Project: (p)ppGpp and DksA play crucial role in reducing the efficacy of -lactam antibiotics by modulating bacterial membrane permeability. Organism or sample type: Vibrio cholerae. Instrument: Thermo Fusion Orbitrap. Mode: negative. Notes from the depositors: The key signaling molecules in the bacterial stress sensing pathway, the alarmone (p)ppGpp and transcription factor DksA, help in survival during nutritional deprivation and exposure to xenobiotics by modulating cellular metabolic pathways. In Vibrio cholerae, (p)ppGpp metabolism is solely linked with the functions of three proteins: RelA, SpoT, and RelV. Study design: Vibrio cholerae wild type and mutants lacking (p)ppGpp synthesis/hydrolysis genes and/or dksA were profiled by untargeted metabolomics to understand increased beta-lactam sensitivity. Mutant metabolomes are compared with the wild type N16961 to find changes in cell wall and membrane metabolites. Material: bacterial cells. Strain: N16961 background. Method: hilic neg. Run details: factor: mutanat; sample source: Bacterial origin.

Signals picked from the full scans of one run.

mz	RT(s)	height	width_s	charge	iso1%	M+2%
324.755	28	6.0e3	37	-	-	-
526.662	28	5.5e3	35	-	-	-
448.735	30	5.8e3	34	-	-	-
482.808	30	5.6e3	32	-	-	-
498.662	30	5.6e3	19	-	-	-
352.794	30	5.1e3	18	-	-	-
460.761	31	6.9e3	34	-	-	-
358.828	31	6.6e3	34	-	-	-
360.825	31	5.9e3	34	-	-	-
296.882	31	5.1e3	30	-	-	-
500.620	31	5.1e3	32	-	-	-
458.763	33	7.5e3	27	-	-	-
212.921	33	5.0e3	32	-	-	-
598.597	33	4.9e3	30	-	-	-
648.525	33	4.9e3	23	-	-	-
360.786	37	7.8e3	37	-	-	-
453.229	37	7.5e3	34	-	-	-
260.851	37	7.4e3	37	-	-	-
288.851	37	7.1e3	37	-	-	-
132.954	37	6.4e3	37	-	-	-
166.836	37	6.2e3	43	-	-	-
492.589	37	5.8e3	32	-	-	-
588.568	37	5.2e3	9	-	-	-
784.282	37	5.1e3	21	-	-	-
267.233	37	5.0e3	21	-	-	-
378.797	39	5.0e3	18	-	-	-
438.706	39	4.8e3	37	-	-	-
280.820	40	6.4e3	34	-	-	-
416.848	40	5.7e3	28	-	-	-
250.982	40	5.6e3	39	-	-	-
713.457	40	5.3e3	30	-	-	-
178.943	40	5.0e3	14	-	-	-
362.784	42	7.1e3	34	-	-	-
334.784	42	4.8e3	35	-	-	-
270.880	44	6.5e3	37	-	-	-
516.633	44	6.3e3	35	-	-	-
145.087	44	5.5e3	9	-	-	-
135.921	46	4.4e4	30	-	-	-
194.906	46	1.0e4	12	-	-	-
177.903	46	6.0e3	11	-	-	-
207.139	46	5.1e3	35	-	-	-
298.101	47	4.3e4	7	-	-	-
299.100	47	3.4e4	5	-	-	-
143.915	47	1.0e4	11	-	-	-
213.880	47	8.4e3	11	-	-	-
694.404	47	5.4e3	9	-	-	-
281.121	49	3.3e4	7	-	-	-
527.272	49	3.1e4	7	-	-	-
117.929	49	2.2e4	11	-	-	-
115.921	49	1.8e4	16	-	-	-
106.041	49	1.3e4	41	-	-	-
282.119	49	1.2e4	7	-	-	-
114.934	49	9.6e3	12	-	-	-
118.927	49	6.1e3	7	-	-	-
266.098	49	5.8e3	7	-	-	-
255.822	51	5.1e4	7	-	-	-
257.819	51	4.8e4	7	-	-	-
259.816	51	1.8e4	5	-	-	-
367.231	53	4.7e4	7	-	-	-
153.868	53	4.5e4	7	-	-	-
661.439	53	4.1e4	7	-	-	-
399.117	53	3.9e4	5	-	-	-
341.180	53	2.7e4	11	-	-	-
784.513	53	2.4e4	5	-	-	-
471.267	53	1.4e4	7	-	-	-
385.102	53	1.3e4	7	-	-	-
317.139	53	9.3e3	5	-	-	-
363.125	54	5.4e4	7	-	-	-
605.355	54	5.1e4	5	-	-	-
279.164	54	4.0e4	7	-	-	-
469.284	54	3.3e4	9	-	-	-
728.488	54	3.1e4	7	-	-	-
758.499	54	3.1e4	7	-	-	-
756.483	54	2.9e4	7	-	-	-
407.187	54	1.6e4	7	-	-	-
326.752	54	1.2e4	44	-	-	-
393.172	54	6.7e3	7	-	-	-
295.137	56	2.0e4	7	-	-	-
367.286	56	1.2e4	9	-	-	-
687.461	56	9.1e3	7	-	-	-
817.464	58	5.3e4	7	-	-	-
743.487	58	4.7e4	7	-	-	-
731.487	58	3.8e4	7	-	-	-
733.503	58	3.7e4	7	-	-	-
705.472	58	3.6e4	7	-	-	-
162.982	58	2.2e4	7	-	-	-
843.480	58	1.9e4	7	-	-	-
761.498	60	4.0e4	7	1	52	-
239.129	62	4.9e4	7	-	-	-
327.254	62	4.0e4	12	-	-	-
645.451	63	5.6e4	9	-	-	-
298.239	63	5.5e4	7	-	-	-
273.207	63	5.4e4	5	-	-	-
117.928	63	4.9e4	9	-	-	-
315.254	63	4.4e4	9	-	-	-
277.166	63	3.5e4	9	-	-	-
227.165	63	2.7e4	12	-	-	-
617.224	63	2.4e4	11	-	-	-
152.996	63	1.8e4	11	-	-	-
327.150	65	4.7e4	7	-	-	-
211.134	65	4.5e4	7	-	-	-
787.474	65	2.0e4	7	-	-	-
240.059	67	6.0e4	11	-	-	-
179.071	67	5.7e4	7	-	-	-
575.286	67	5.3e4	5	-	-	-
285.207	67	4.3e4	11	-	-	-
640.395	67	3.8e4	9	-	-	-
351.219	67	3.6e4	11	-	-	-
185.155	67	2.9e4	12	-	-	-
152.035	69	5.5e4	14	-	-	-
367.212	69	4.2e4	7	-	-	-
192.067	69	2.9e4	5	-	-	-
132.946	69	2.7e4	11	-	-	-
239.165	69	2.7e4	5	-	-	-
311.223	69	1.9e4	5	-	-	-
489.213	70	5.7e4	7	-	-	-
146.025	72	5.5e4	9	-	-	-
135.895	72	5.1e4	7	-	-	-
182.046	72	5.0e4	9	-	-	-
445.187	72	4.9e4	7	-	-	-
505.208	72	4.5e4	7	-	-	-
155.071	72	2.7e4	9	-	-	-
132.900	72	2.4e4	11	-	-	-
113.061	72	2.4e4	7	-	-	-
137.892	72	1.7e4	5	-	-	-
99.045	72	1.6e4	16	-	-	-
169.087	72	1.5e4	9	-	-	-
177.092	72	1.0e4	43	-	-	-
329.161	72	9.7e3	7	-	-	-
373.187	72	7.9e3	9	-	-	-
772.514	74	5.5e4	5	-	-	-
187.134	74	4.1e4	7	-	-	-
153.019	74	3.9e4	7	-	-	-
317.161	74	2.2e4	7	-	-	-
199.134	74	1.9e4	9	-	-	-
115.003	74	1.9e4	9	-	-	-
141.092	74	1.3e4	11	-	-	-
242.985	74	9.0e3	44	-	-	-
259.119	74	8.6e3	7	-	-	-
129.019	74	7.7e3	28	-	-	-
167.046	76	5.4e4	5	-	-	-
728.524	76	4.7e4	11	1	49	-
700.492	76	2.7e4	11	-	-	-
812.485	76	2.6e4	11	-	-	-
177.056	76	2.4e4	5	-	-	-
185.118	76	2.3e4	7	-	-	-
243.124	76	1.3e4	7	-	-	-
257.140	76	1.3e4	9	-	-	-
201.113	76	1.1e4	11	-	-	-
227.129	76	1.1e4	14	-	-	-
273.135	76	9.0e3	7	-	-	-
165.056	77	6.0e4	11	-	-	-
324.231	77	5.8e4	7	-	-	-
464.278	77	4.0e4	7	-	-	-
436.242	77	3.1e4	7	2	44	-
343.140	77	3.1e4	7	-	-	-
136.040	77	2.4e4	9	-	-	-
259.155	77	2.1e4	11	-	-	-
145.087	77	1.8e4	7	-	-	-
159.103	77	1.5e4	11	-	-	-
199.098	77	1.4e4	11	-	-	-
475.161	77	1.3e4	7	-	-	-
677.460	77	1.2e4	7	-	-	-
173.118	77	1.1e4	14	-	-	-
275.150	77	8.3e3	7	-	-	-
285.182	77	7.5e3	9	-	-	-
449.751	77	7.2e3	7	-	-	-
112.040	77	6.2e3	28	-	-	-
405.312	79	5.9e4	5	-	-	-
576.271	79	5.6e4	9	1	29	-
409.236	79	5.5e4	9	1	24	-
702.472	79	5.4e4	9	-	-	-
704.488	79	5.4e4	9	-	-	-
362.255	79	4.9e4	7	-	-	-
903.549	79	4.4e4	7	-	-	-
131.071	79	4.3e4	9	-	-	-
241.073	79	4.0e4	7	-	-	-
634.447	79	3.3e4	9	1	44	-
238.072	79	3.1e4	7	-	-	-
407.221	79	2.9e4	9	-	-	-
435.252	79	2.6e4	9	-	-	-
172.007	79	2.6e4	7	-	-	-
466.294	79	2.6e4	7	-	-	-
534.224	79	2.0e4	9	-	-	-
562.255	79	1.8e4	9	-	-	-
581.240	79	1.8e4	7	-	-	-
145.050	79	1.7e4	14	-	-	-
313.129	79	1.6e4	11	-	-	-
534.282	79	1.2e4	7	-	-	-
678.473	79	1.2e4	7	-	-	-
261.134	79	1.0e4	7	-	-	-
187.098	79	1.0e4	34	-	-	-
74.025	79	9.2e3	16	-	-	-
364.188	79	8.9e3	11	-	-	-
127.076	79	7.6e3	27	-	-	-
786.471	81	3.5e4	11	1	43	-
172.098	81	3.2e4	9	-	-	-
536.240	81	2.8e4	9	-	-	-
224.166	81	2.7e4	9	-	-	-
524.195	81	2.0e4	11	-	-	-
